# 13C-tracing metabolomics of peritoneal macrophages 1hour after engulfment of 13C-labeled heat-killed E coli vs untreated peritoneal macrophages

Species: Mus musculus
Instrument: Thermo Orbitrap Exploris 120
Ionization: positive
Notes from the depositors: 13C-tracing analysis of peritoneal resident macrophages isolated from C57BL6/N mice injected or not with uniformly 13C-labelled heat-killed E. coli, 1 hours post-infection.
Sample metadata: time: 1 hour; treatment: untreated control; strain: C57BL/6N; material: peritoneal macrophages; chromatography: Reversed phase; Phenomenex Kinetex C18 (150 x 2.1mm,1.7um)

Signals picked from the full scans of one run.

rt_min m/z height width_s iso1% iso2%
2.65 76.039 1.2e5 3 - -
2.65 400.266 5.7e4 16 69 -
2.65 101.035 8.4e5 1 - -
2.65 730.539 5.4e5 42 44 -
2.65 311.164 3.0e5 2 21 -
2.65 96.068 1.5e5 2 - -
2.65 480.309 1.3e5 5 - -
2.65 754.575 1.2e5 22 - -
2.65 448.337 8.1e4 2 - -
2.65 366.207 6.8e4 4 - -
2.65 170.093 6.0e4 3 - -
2.66 343.131 1.0e6 5 16 5
2.66 450.815 2.8e5 2 46 -
2.66 453.293 1.7e5 2 46 -
2.66 411.119 1.2e5 6 - -
2.66 384.158 1.1e5 5 - -
2.66 336.311 3.7e5 2 22 -
2.66 319.284 3.1e5 2 20 -
2.67 431.280 1.4e5 2 44 -
2.67 428.802 1.1e5 2 - -
2.67 345.257 8.9e4 2 - -
2.67 99.014 6.6e4 8 - -
2.68 170.096 2.1e5 94 - -
2.68 367.239 1.5e5 2 - -
2.68 89.008 6.9e4 4 - -
2.68 297.240 6.6e5 2 15 -
2.68 553.390 2.1e5 6 - -
2.68 111.522 1.8e5 26 - -
2.68 275.258 9.4e4 2 - -
2.68 839.563 6.4e4 17 - -
2.69 89.507 7.1e5 8 - -
2.69 722.512 2.4e5 16 - -
2.69 399.764 1.3e5 13 - -
2.69 205.017 8.3e4 12 - -
2.69 719.629 7.7e4 28 - -
2.69 83.170 7.6e4 14 - -
2.69 795.546 7.0e4 1 - -
2.69 407.277 6.0e4 2 - -
2.69 228.232 5.8e4 2 - -
2.69 352.291 9.0e5 39 - -
2.69 154.990 4.6e5 11 - -
2.69 398.340 4.3e5 43 - -
2.69 110.522 2.5e5 7 - -
2.69 752.522 1.7e5 22 - -
2.69 113.964 1.6e5 11 - -
2.69 130.533 1.6e5 5 - -
2.69 482.288 1.0e5 2 - -
2.69 409.383 7.0e4 8 - -
2.69 99.014 6.4e4 6 - -
2.69 393.330 5.8e4 3 - -
2.70 200.972 1.4e5 23 - -
2.70 751.519 9.3e4 2 - -
2.70 408.349 7.1e4 29 - -
2.70 399.349 5.8e4 5 - -
2.70 85.076 1.2e6 1 - -
2.70 182.962 6.3e4 26 - -
2.70 112.520 8.4e4 4 - -
2.70 97.515 6.1e4 8 - -
2.71 109.023 1.8e5 7 - -
2.71 300.290 1.3e5 1 - -
2.71 427.245 9.9e4 1 - -
2.71 707.492 9.6e4 2 45 -
2.71 407.756 6.1e4 13 - -
2.71 611.915 6.0e4 1 - -
2.72 491.419 1.1e5 2 - -
2.72 469.436 6.0e4 1 - -
2.72 391.333 5.8e4 28 - -
2.72 113.071 9.8e5 2 - -
2.72 151.098 2.7e5 3 - -
2.72 658.511 1.8e5 2 40 -
2.72 663.467 1.2e5 2 37 -
2.72 216.151 9.6e4 2 - -
2.72 128.082 5.6e4 2 - -
2.73 91.505 6.5e4 12 - -
2.73 587.424 6.0e4 1 - -
2.73 165.077 5.9e4 2 - -
2.73 589.902 8.2e4 2 66 -
2.74 223.988 7.8e5 35 7 -
2.74 352.793 4.1e5 38 - -
2.74 614.484 2.6e5 2 33 -
2.74 619.440 1.8e5 2 33 -
2.74 488.364 1.1e5 4 - -
2.74 141.983 8.4e4 25 - -
2.74 706.584 7.4e4 11 - -
2.74 567.889 7.2e4 2 82 -
2.74 763.531 5.8e4 17 - -
2.74 482.405 3.2e5 4 35 -
2.74 438.379 6.3e5 3 28 -
2.74 570.458 2.7e5 3 32 -
2.74 575.413 2.1e5 2 30 -
2.74 385.834 9.7e4 25 - -
2.74 565.411 6.7e4 2 - -
2.75 377.326 4.5e5 3 23 -
2.75 422.384 3.0e5 4 28 -
2.75 508.304 2.0e5 2 35 -
2.75 466.410 7.1e4 3 - -
2.75 543.398 7.0e4 2 48 -
2.75 526.432 2.9e5 4 36 -
2.75 195.123 6.5e4 3 - -
2.76 531.387 2.4e5 4 31 -
2.76 385.333 1.7e5 39 - -
2.76 545.876 1.1e5 2 71 -
2.76 526.340 6.1e4 2 - -
2.76 400.338 5.6e4 19 - -
2.76 350.327 8.3e5 4 21 -
2.76 155.129 2.9e5 2 - -
2.76 161.082 1.9e5 2 - -
2.76 179.093 1.6e5 3 - -
2.76 96.068 1.3e5 2 - -
2.76 376.342 1.0e5 3 - -
2.76 208.156 8.1e4 5 - -
2.76 166.098 7.9e4 7 - -
2.76 160.074 7.9e4 6 - -
2.76 200.093 7.6e4 5 - -
2.77 101.071 1.2e6 1 - -
2.77 99.056 1.1e6 1 - -
2.77 111.092 1.1e6 1 - -
2.77 97.076 9.5e5 1 - -
2.77 112.087 7.4e5 2 - -
2.77 101.035 6.3e5 1 - -
2.77 122.071 4.9e5 2 - -
2.77 151.098 4.1e5 2 - -
2.77 140.082 3.5e5 4 - -
2.77 113.108 3.3e5 1 - -
2.77 378.358 3.3e5 4 26 -
2.77 138.103 3.0e5 2 - -
2.77 131.082 2.9e5 2 - -
2.77 86.080 2.9e5 2 - -
2.77 129.066 2.7e5 2 - -
2.77 115.050 2.6e5 3 - -
2.77 142.098 1.8e5 2 - -
2.77 95.061 1.7e5 1 - -
2.77 523.862 1.3e5 2 - -
2.77 521.385 9.8e4 2 53 -
2.77 129.122 9.5e4 4 - -
2.77 170.092 7.7e4 2 - -
2.77 85.040 6.3e4 5 - -
2.77 334.303 5.7e4 3 - -
2.77 487.361 4.1e5 4 - -
2.77 311.256 2.5e5 4 - -
2.77 425.287 1.4e5 2 - -
2.77 723.516 1.4e5 14 - -
2.77 394.840 5.8e4 15 - -
2.78 224.989 9.5e4 21 - -
2.78 353.294 8.0e4 5 - -
2.78 398.842 2.3e5 41 27 -
2.78 499.372 9.3e4 1 57 -
2.78 504.327 8.4e4 2 - -
2.79 774.544 7.5e5 17 54 -
2.79 450.379 2.4e5 2 30 -
2.79 501.849 1.4e5 2 64 -
2.79 455.334 8.7e4 2 - -
2.79 738.507 5.8e4 11 - -
2.79 778.576 1.9e5 28 - -
2.79 482.314 8.3e4 2 - -
2.79 554.176 6.9e5 2 43 24
2.79 559.132 6.1e5 2 44 26
2.79 371.101 2.5e5 1 - -
2.79 333.300 2.3e5 4 - -
2.79 479.836 1.3e5 2 55 -
2.79 477.358 9.4e4 2 - -
2.79 519.139 9.1e4 2 - -
2.79 537.150 8.5e4 1 - -
2.79 582.207 7.5e4 1 - -
2.79 566.551 6.0e4 15 - -
2.79 372.100 5.8e4 1 - -
2.80 344.289 4.1e5 32 - -
2.80 703.477 2.0e5 3 49 -
2.81 457.823 1.3e5 1 49 -
2.81 454.293 7.7e4 3 - -
2.81 97.076 9.1e5 2 - -
2.81 111.092 8.7e5 2 - -
2.81 74.060 2.8e5 2 - -
2.81 406.338 7.0e4 35 - -
2.81 460.301 6.4e4 1 - -
2.82 357.803 7.6e4 37 - -
2.83 112.087 1.1e6 2 - -
2.83 153.113 1.1e6 2 - -
2.83 99.092 6.8e5 2 - -
2.83 163.098 6.6e5 2 - -
2.83 151.098 6.6e5 2 - -
2.83 122.071 6.4e5 3 - -
2.83 165.113 5.6e5 2 - -
2.83 167.129 5.2e5 2 - -
2.83 155.129 5.1e5 2 - -
2.83 138.103 4.7e5 3 - -
2.83 113.108 4.2e5 1 - -
2.83 136.087 4.0e5 2 - -
2.83 194.140 3.5e5 2 - -
2.83 140.118 3.3e5 2 - -
2.83 169.145 3.3e5 2 - -
2.83 152.118 3.1e5 2 - -
2.83 149.082 3.0e5 2 - -
2.83 114.103 2.9e5 2 - -
2.83 125.107 2.6e5 2 - -
2.83 192.124 2.4e5 2 - -
2.83 101.108 2.4e5 2 - -
2.83 70.065 2.4e5 3 - -
2.83 178.109 2.4e5 4 - -
2.83 95.061 2.4e5 4 - -
2.83 161.082 2.3e5 2 - -
2.83 177.113 2.3e5 2 - -
2.83 179.129 2.3e5 2 - -
2.83 98.072 2.2e5 3 - -
2.83 103.087 2.1e5 4 - -
2.83 181.145 2.0e5 2 - -
2.83 154.134 2.0e5 2 - -
2.83 109.076 1.9e5 3 - -
2.83 150.103 1.9e5 2 - -
2.83 179.093 1.9e5 3 - -
2.83 115.087 1.9e5 3 - -
2.83 142.098 1.8e5 2 - -
2.83 180.124 1.8e5 2 - -
2.83 142.134 1.8e5 2 - -
2.83 72.081 1.8e5 2 - -
2.83 119.082 1.7e5 7 - -
2.83 190.109 1.6e5 2 - -
2.83 196.156 1.6e5 2 - -
2.83 206.140 1.5e5 2 - -
2.83 137.082 1.4e5 8 - -
2.83 167.093 1.3e5 2 - -
2.83 176.093 1.3e5 2 - -
2.83 139.098 1.2e5 6 - -
2.83 154.098 1.2e5 2 - -
2.83 96.068 1.2e5 2 - -
2.83 175.098 1.2e5 4 - -
2.83 208.156 1.1e5 2 - -
2.83 166.134 1.1e5 2 - -
2.83 170.092 9.9e4 2 - -
2.83 193.145 9.6e4 2 - -
2.83 117.066 9.2e4 2 - -
2.83 139.123 9.2e4 2 - -
2.83 183.124 8.9e4 1 - -
2.83 188.093 8.8e4 8 - -
2.83 127.087 8.6e4 5 - -
2.83 204.124 7.9e4 8 - -
2.83 152.082 7.6e4 3 - -
2.83 169.108 7.4e4 3 - -
2.83 129.102 7.3e4 2 - -
2.83 86.060 6.9e4 3 - -
2.83 220.156 6.8e4 1 - -
2.83 84.056 6.7e4 2 - -
2.83 156.113 6.6e4 2 - -
2.83 164.118 6.5e4 4 - -
2.83 233.151 6.4e4 3 - -
2.83 114.074 5.8e4 4 - -
2.84 368.425 7.6e5 5 28 3
2.84 76.039 1.3e5 4 - -
2.84 84.064 1.2e5 4 - -
2.84 107.061 1.1e5 3 - -
2.84 202.109 1.1e5 2 - -
2.84 125.071 9.9e4 5 - -
2.84 689.560 8.8e4 21 - -
2.84 96.056 5.8e4 4 - -
2.84 524.372 1.4e5 8 - -
2.84 692.524 7.3e4 19 - -
2.85 753.563 3.2e5 27 31 -
2.85 333.300 1.8e5 2 24 -
2.85 779.579 9.9e4 32 - -
2.85 706.594 7.8e4 10 - -
2.85 399.211 2.8e5 2 16 -
2.85 377.229 2.8e5 2 - -
2.85 425.135 1.8e5 8 19 -
2.85 398.174 1.3e5 8 - -
2.85 110.522 1.0e5 3 - -
2.85 112.520 7.6e4 6 - -
2.86 380.223 7.6e4 4 - -
2.87 113.071 1.0e6 4 - -
2.87 70.065 1.8e5 1 - -
2.87 148.087 8.0e4 5 - -
2.87 576.466 7.9e4 5 38 -
2.87 721.508 6.1e4 1 - -
2.87 431.183 5.9e5 2 18 11
2.87 409.201 2.3e5 2 17 -
2.87 796.526 1.5e5 19 - -
2.87 176.120 9.4e4 2 - -
2.88 553.390 6.2e5 5 36 6
2.88 596.910 6.4e4 1 60 -
2.88 531.408 3.5e5 4 41 -
2.88 748.582 5.7e4 11 - -
2.88 297.290 9.5e4 2 - -
2.88 672.526 6.5e4 1 - -
2.89 574.897 7.4e4 2 60 -
2.90 752.559 6.0e5 39 - -
2.90 232.182 9.6e4 2 - -
2.90 701.531 8.6e4 27 - -
2.90 628.500 8.0e4 2 - -
2.90 633.455 6.6e4 2 - -
2.91 552.883 7.8e4 2 - -
2.92 282.279 3.8e5 2 19 -
2.92 584.474 6.9e4 3 - -
2.92 589.429 5.9e4 2 - -
2.92 128.118 8.1e5 4 - -
2.92 97.076 5.9e5 2 - -
2.92 124.087 9.5e5 1 - -
2.92 725.532 8.9e5 22 - -
2.92 110.071 8.0e5 1 - -
2.92 99.056 7.1e5 1 - -
2.92 113.071 6.4e5 1 - -
2.92 111.092 5.1e5 1 - -
2.92 540.447 8.4e4 2 - -
2.93 530.870 8.2e4 2 74 -
2.93 545.403 6.6e4 2 - -
2.94 501.376 7.1e4 4 - -
2.94 165.113 2.1e5 3 - -
2.94 169.145 1.4e5 3 - -
2.94 452.395 7.4e4 4 - -
2.94 160.074 6.2e4 6 - -
2.95 110.071 9.9e5 2 - -
2.95 101.071 7.6e5 1 - -
2.95 97.076 6.9e5 1 - -
2.95 101.035 4.8e5 3 - -
2.95 153.113 4.2e5 2 - -
2.95 163.098 3.6e5 3 - -
2.95 122.071 3.0e5 2 - -
2.95 140.082 3.0e5 3 - -
2.95 151.098 2.5e5 3 - -
2.95 408.368 1.7e5 3 30 -
2.95 149.082 1.4e5 2 - -
2.95 508.857 8.8e4 2 42 -
2.95 87.092 1.1e6 4 - -
2.95 113.071 8.6e5 1 - -
2.95 128.118 7.8e5 2 8 -
2.95 126.103 6.9e5 2 - -
2.95 111.092 5.9e5 2 - -
2.95 123.079 3.7e5 1 - -
2.95 99.092 2.6e5 4 - -
2.95 113.108 2.2e5 2 - -
2.95 138.103 2.1e5 5 - -
2.95 95.061 1.9e5 1 - -
2.95 84.064 1.1e5 2 - -
2.95 96.068 1.1e5 1 - -
2.96 392.373 6.4e4 3 - -
2.96 369.298 5.8e5 2 20 -
2.96 364.342 1.8e5 2 25 -
2.96 110.522 9.0e4 3 - -
2.96 486.844 6.6e4 2 77 -
2.97 677.482 7.9e4 1 - -
2.97 325.271 1.3e5 3 - -
2.97 672.526 1.0e5 2 - -
2.97 768.492 6.8e4 25 - -
2.97 282.279 4.5e5 2 19 -
2.97 700.528 1.8e5 32 - -
2.97 80.504 9.9e4 17 - -
2.98 726.536 2.2e5 16 - -
2.98 110.522 1.0e5 3 - -
2.98 633.455 9.8e4 2 - -
2.98 87.092 1.2e6 1 - -
2.98 124.087 1.1e6 1 - -
2.98 128.118 9.6e5 1 - -
2.98 99.056 9.4e5 1 - -
2.98 126.103 9.0e5 1 - -
2.98 97.076 7.5e5 1 - -
2.98 113.071 7.2e5 1 - -
2.98 153.113 6.2e5 1 - -
2.98 112.087 6.2e5 1 - -
2.98 101.035 4.8e5 1 - -
2.98 151.098 3.6e5 1 - -
2.98 167.129 3.4e5 2 - -
2.98 155.129 3.3e5 2 - -
2.98 122.071 3.1e5 1 - -
2.98 99.092 3.0e5 1 - -
2.98 149.082 2.0e5 1 - -
2.98 194.140 1.7e5 1 - -
2.98 192.124 1.7e5 1 - -
2.98 181.145 1.7e5 1 - -
2.98 152.118 1.5e5 1 - -
2.98 150.103 1.4e5 1 - -
2.98 628.500 1.3e5 2 32 -
2.98 154.134 1.3e5 1 - -
2.98 180.124 1.2e5 2 - -
2.98 95.061 1.2e5 1 - -
2.98 196.156 9.6e4 1 - -
2.98 139.098 5.8e4 5 - -
2.98 154.097 5.7e4 3 - -
3.00 584.474 2.1e5 2 33 -
3.00 589.429 1.4e5 2 38 -
3.00 408.308 1.1e5 2 - -
3.01 226.180 2.1e5 2 15 -
3.01 228.196 1.7e5 2 - -
3.01 447.347 1.0e5 4 26 -
3.01 209.154 6.5e4 2 - -
3.01 87.092 8.6e5 1 - -
3.01 540.447 3.0e5 2 27 -
3.01 545.403 2.2e5 2 31 -
3.02 754.573 8.1e4 4 - -
3.02 501.376 3.7e5 2 26 -
3.02 496.421 2.3e5 2 38 -
3.03 112.520 6.9e4 10 - -
3.04 457.350 4.2e5 2 28 -
3.04 452.395 1.8e5 2 32 -
3.04 181.145 9.9e4 2 - -
3.04 190.109 9.0e4 2 - -
3.04 160.074 5.9e4 5 - -
3.05 87.092 1.1e6 2 - -
3.05 124.087 9.3e5 2 - -
3.05 99.056 8.1e5 2 - -
3.05 110.071 8.1e5 2 - -
3.05 113.071 7.3e5 2 - -
3.05 111.092 6.7e5 2 - -
